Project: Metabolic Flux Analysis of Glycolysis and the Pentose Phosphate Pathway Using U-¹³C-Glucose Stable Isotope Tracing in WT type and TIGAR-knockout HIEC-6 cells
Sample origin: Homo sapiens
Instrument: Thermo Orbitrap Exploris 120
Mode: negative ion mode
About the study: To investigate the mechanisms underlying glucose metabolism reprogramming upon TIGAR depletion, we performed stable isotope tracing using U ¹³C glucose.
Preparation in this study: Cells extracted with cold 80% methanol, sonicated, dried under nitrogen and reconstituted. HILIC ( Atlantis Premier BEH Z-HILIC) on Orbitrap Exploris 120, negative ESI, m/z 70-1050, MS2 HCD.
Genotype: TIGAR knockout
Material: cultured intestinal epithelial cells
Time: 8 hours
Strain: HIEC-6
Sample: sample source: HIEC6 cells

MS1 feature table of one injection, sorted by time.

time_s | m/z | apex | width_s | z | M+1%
334 | 197.8950 | 5.2e5 | 2 | 1 | 12
334 | 268.9160 | 4.8e5 | 2 | - | -
334 | 636.0830 | 4.8e5 | 3 | - | -
334 | 197.9027 | 4.2e5 | 2 | - | -
334 | 222.9016 | 4.2e5 | 2 | - | -
334 | 270.9228 | 3.6e5 | 2 | - | -
334 | 253.9155 | 3.4e5 | 2 | - | -
334 | 181.9001 | 2.9e5 | 1 | - | -
334 | 164.9050 | 2.9e5 | 1 | - | -
334 | 101.0244 | 2.8e5 | 2 | - | -
334 | 316.7791 | 2.2e5 | 2 | 1 | 35
334 | 610.0875 | 2.0e5 | 2 | - | -
334 | 669.0121 | 2.0e5 | 2 | 1 | 62
335 | 192.9115 | 6.0e5 | 1 | - | -
335 | 168.9893 | 3.2e5 | 2 | - | -
335 | 200.9496 | 2.6e5 | 2 | - | -
335 | 744.9957 | 2.3e5 | 3 | - | -
335 | 801.0649 | 1.7e5 | 2 | 1 | 25
335 | 136.8917 | 1.6e6 | 5 | - | -
335 | 192.9113 | 9.0e5 | 1 | - | -
335 | 99.9257 | 3.3e5 | 3 | - | -
336 | 137.8919 | 2.1e5 | 5 | - | -
336 | 117.9287 | 1.4e6 | 4 | - | -
336 | 201.0255 | 1.1e6 | 4 | - | -
337 | 96.9696 | 5.8e5 | 3 | - | -
337 | 141.0169 | 1.8e6 | 3 | - | -
337 | 118.9269 | 3.7e5 | 10 | - | -
337 | 114.9341 | 6.6e5 | 8 | - | -
338 | 317.9768 | 1.9e5 | 5 | 1 | 19
338 | 135.8948 | 5.5e5 | 1 | - | -
338 | 141.0169 | 1.8e6 | 2 | - | -
338 | 236.9713 | 1.5e6 | 20 | - | -
338 | 370.9227 | 1.9e5 | 5 | - | -
338 | 481.9828 | 1.7e5 | 4 | - | -
338 | 238.9688 | 2.4e5 | 19 | - | -
338 | 211.9292 | 2.1e5 | 5 | - | -
339 | 236.9768 | 4.2e5 | 20 | - | -
339 | 114.9341 | 6.4e5 | 2 | - | -
339 | 147.0299 | 1.7e5 | 2 | - | -
339 | 117.9287 | 1.4e6 | 2 | - | -
339 | 235.9789 | 2.4e5 | 16 | - | -
339 | 273.8831 | 4.1e5 | 5 | - | -
340 | 214.8594 | 1.5e6 | 1 | - | -
340 | 218.8519 | 8.9e5 | 1 | - | -
340 | 199.8510 | 7.3e5 | 1 | - | -
340 | 215.8595 | 1.7e5 | 1 | - | -
340 | 200.8512 | 1.7e5 | 1 | - | -
340 | 432.9845 | 8.1e5 | 1 | - | -
340 | 336.0694 | 4.3e5 | 1 | - | -
340 | 316.7791 | 3.5e5 | 1 | - | -
341 | 349.8409 | 1.4e6 | 7 | - | -
341 | 213.9083 | 8.6e5 | 20 | - | -
341 | 567.7768 | 6.3e5 | 2 | - | -
341 | 202.9690 | 5.3e5 | 1 | - | -
341 | 267.9621 | 4.7e5 | 7 | - | -
341 | 180.8999 | 3.6e5 | 2 | - | -
341 | 532.8410 | 3.3e5 | 7 | - | -
341 | 602.7125 | 2.4e5 | 3 | - | -
341 | 426.0128 | 1.9e5 | 2 | - | -
341 | 172.0009 | 1.9e5 | 1 | - | -
341 | 331.8305 | 5.6e5 | 4 | - | -
341 | 374.9109 | 2.2e5 | 5 | - | -
341 | 398.8861 | 1.0e6 | 4 | - | -
341 | 254.9133 | 8.8e5 | 4 | - | -
341 | 412.8823 | 6.1e5 | 6 | - | -
341 | 610.7995 | 3.4e5 | 4 | - | -
341 | 214.9060 | 2.5e5 | 5 | - | -
341 | 252.8617 | 2.2e5 | 6 | - | -
341 | 642.7736 | 2.2e5 | 4 | - | -
341 | 279.9492 | 2.0e5 | 4 | - | -
341 | 347.0132 | 1.8e5 | 1 | - | -
341 | 608.8360 | 1.8e5 | 4 | - | -
341 | 169.9185 | 1.7e5 | 2 | - | -
341 | 446.8201 | 1.7e6 | 6 | - | -
341 | 348.8431 | 1.2e6 | 6 | - | -
341 | 412.8697 | 6.4e5 | 4 | - | -
341 | 586.8542 | 5.2e5 | 3 | - | -
341 | 250.8662 | 5.1e5 | 3 | - | -
341 | 330.8326 | 3.8e5 | 3 | - | -
341 | 510.8591 | 3.0e5 | 4 | - | -
341 | 556.7863 | 2.4e5 | 4 | - | -
341 | 314.8931 | 2.3e5 | 4 | - | -
341 | 732.7222 | 2.1e5 | 2 | - | -
341 | 634.7454 | 1.8e5 | 4 | - | -
342 | 436.8279 | 1.0e6 | 4 | - | -
342 | 258.8506 | 1.0e6 | 4 | - | -
342 | 488.8772 | 9.2e5 | 4 | - | -
342 | 180.8827 | 6.8e5 | 7 | - | -
342 | 350.8386 | 5.8e5 | 6 | - | -
342 | 260.9391 | 4.6e5 | 4 | - | -
342 | 202.9324 | 4.5e5 | 4 | - | -
342 | 667.7176 | 4.4e5 | 2 | - | -
342 | 160.9297 | 3.6e5 | 4 | - | -
342 | 232.9024 | 3.1e5 | 4 | - | -
342 | 684.8308 | 2.9e5 | 2 | - | -
342 | 237.9023 | 2.4e5 | 2 | - | -
342 | 630.8180 | 2.1e5 | 2 | - | -
342 | 201.0710 | 1.4e6 | 7 | - | -
342 | 298.8584 | 4.4e5 | 4 | - | -
342 | 606.8548 | 1.9e5 | 3 | - | -
342 | 233.8535 | 1.8e5 | 5 | - | -
342 | 390.9003 | 1.5e6 | 5 | - | -
342 | 212.9104 | 4.2e5 | 18 | - | -
342 | 203.0821 | 3.7e5 | 3 | - | -
342 | 326.9983 | 2.9e5 | 4 | - | -
342 | 554.7790 | 2.5e5 | 3 | - | -
342 | 534.8048 | 2.5e5 | 4 | - | -
342 | 120.0316 | 2.1e5 | 33 | - | -
342 | 93.0207 | 1.7e5 | 2 | - | -
343 | 174.9469 | 7.2e5 | 4 | - | -
343 | 318.9199 | 3.1e5 | 4 | - | -
343 | 202.0744 | 3.1e5 | 4 | - | -
343 | 259.8584 | 2.2e5 | 4 | - | -
343 | 397.8898 | 2.5e5 | 5 | - | -
343 | 296.8696 | 1.9e5 | 3 | - | -
343 | 448.8154 | 6.7e5 | 6 | - | -
343 | 98.9490 | 3.9e5 | 2 | - | -
343 | 330.8794 | 3.5e5 | 4 | - | -
343 | 232.0130 | 3.4e5 | 4 | - | -
343 | 130.0874 | 2.7e5 | 53 | - | -
343 | 429.8072 | 2.0e5 | 6 | - | -
343 | 220.9312 | 1.9e5 | 3 | - | -
344 | 234.0287 | 6.2e5 | 2 | - | -
344 | 566.7789 | 3.9e5 | 4 | - | -
344 | 544.7970 | 3.0e5 | 3 | - | -
344 | 176.8899 | 1.2e6 | 3 | - | -
344 | 535.0372 | 4.9e5 | 2 | - | -
344 | 540.0539 | 4.3e5 | 2 | - | -
344 | 168.9206 | 4.0e5 | 11 | - | -
344 | 199.8992 | 3.6e5 | 7 | - | -
344 | 762.7326 | 2.6e5 | 4 | - | -
344 | 601.7144 | 2.5e5 | 7 | - | -
344 | 138.9712 | 2.4e5 | 6 | - | -
344 | 251.8641 | 1.9e5 | 3 | - | -
344 | 470.7974 | 1.6e5 | 8 | - | -
344 | 134.8947 | 7.7e5 | 2 | - | -
344 | 468.8019 | 4.8e5 | 5 | - | -
344 | 342.9932 | 4.5e5 | 4 | - | -
344 | 156.9818 | 2.6e5 | 2 | - | -
344 | 176.9425 | 1.8e5 | 2 | - | -
344 | 630.8180 | 1.7e5 | 4 | - | -
345 | 450.8381 | 1.9e5 | 3 | - | -
345 | 624.1768 | 1.7e5 | 2 | - | -
345 | 613.1400 | 1.2e6 | 2 | 1 | 26
345 | 469.7998 | 7.2e5 | 8 | - | -
345 | 434.8642 | 5.3e5 | 7 | - | -
345 | 336.8875 | 5.3e5 | 8 | - | -
345 | 152.9864 | 3.7e5 | 2 | - | -
345 | 568.7741 | 2.1e5 | 4 | - | -
345 | 622.1701 | 2.0e5 | 2 | - | -
345 | 687.7356 | 1.6e5 | 3 | - | -
345 | 388.0651 | 6.1e5 | 2 | - | -
345 | 616.1502 | 4.9e5 | 2 | 1 | 27
345 | 169.9852 | 3.9e5 | 7 | - | -
345 | 265.1480 | 3.1e5 | 5 | - | -
345 | 391.0751 | 2.8e5 | 2 | - | -
345 | 290.0883 | 2.4e5 | 2 | - | -
345 | 293.0984 | 1.7e5 | 2 | - | -
345 | 340.9775 | 1.6e5 | 3 | - | -
345 | 344.0055 | 2.8e5 | 10 | - | -
345 | 664.7560 | 2.6e5 | 7 | - | -
345 | 197.8985 | 2.2e5 | 7 | - | -
345 | 464.9678 | 2.2e5 | 7 | - | -
345 | 554.8230 | 2.0e5 | 3 | - | -
345 | 156.9818 | 1.7e5 | 2 | - | -
346 | 134.8947 | 1.7e6 | 1 | - | -
346 | 236.0443 | 2.7e5 | 2 | - | -
346 | 456.8462 | 1.8e5 | 3 | - | -
346 | 235.9791 | 2.0e5 | 5 | - | -
346 | 262.8145 | 2.3e5 | 5 | - | -
347 | 366.9908 | 3.9e5 | 14 | - | -
347 | 589.7587 | 2.6e5 | 2 | - | -
347 | 596.8822 | 1.8e5 | 4 | - | -
347 | 354.8385 | 5.0e5 | 6 | 1 | 23
347 | 247.0320 | 3.3e5 | 2 | - | -
347 | 569.0519 | 1.4e6 | 2 | - | -
347 | 402.9949 | 1.1e6 | 2 | 1 | 9
347 | 158.9391 | 8.5e5 | 2 | - | -
347 | 191.9838 | 5.7e5 | 4 | 1 | 11
347 | 444.9342 | 4.9e5 | 5 | - | -
347 | 823.9392 | 3.7e5 | 2 | - | -
347 | 336.8281 | 3.4e5 | 5 | - | -
347 | 567.0367 | 3.1e5 | 2 | - | -
347 | 696.0431 | 2.1e5 | 2 | - | -
347 | 99.9256 | 2.1e5 | 2 | - | -
347 | 408.0117 | 1.8e5 | 2 | - | -
348 | 691.0268 | 9.6e5 | 2 | 1 | 12
348 | 575.0815 | 5.5e5 | 2 | - | -
348 | 168.9894 | 3.8e5 | 25 | - | -
348 | 822.9411 | 3.0e5 | 1 | - | -
348 | 676.0097 | 2.1e5 | 2 | - | -
348 | 845.9213 | 1.8e5 | 2 | - | -
348 | 116.0717 | 1.8e5 | 3 | - | -
348 | 725.9625 | 1.8e5 | 2 | - | -
348 | 323.0287 | 1.7e5 | 2 | - | -
348 | 670.9933 | 9.0e5 | 2 | 1 | 20
348 | 199.8510 | 6.1e5 | 2 | - | -
348 | 593.0498 | 4.8e5 | 2 | - | -
348 | 426.9237 | 3.0e5 | 3 | - | -
348 | 158.9391 | 1.0e6 | 2 | - | -
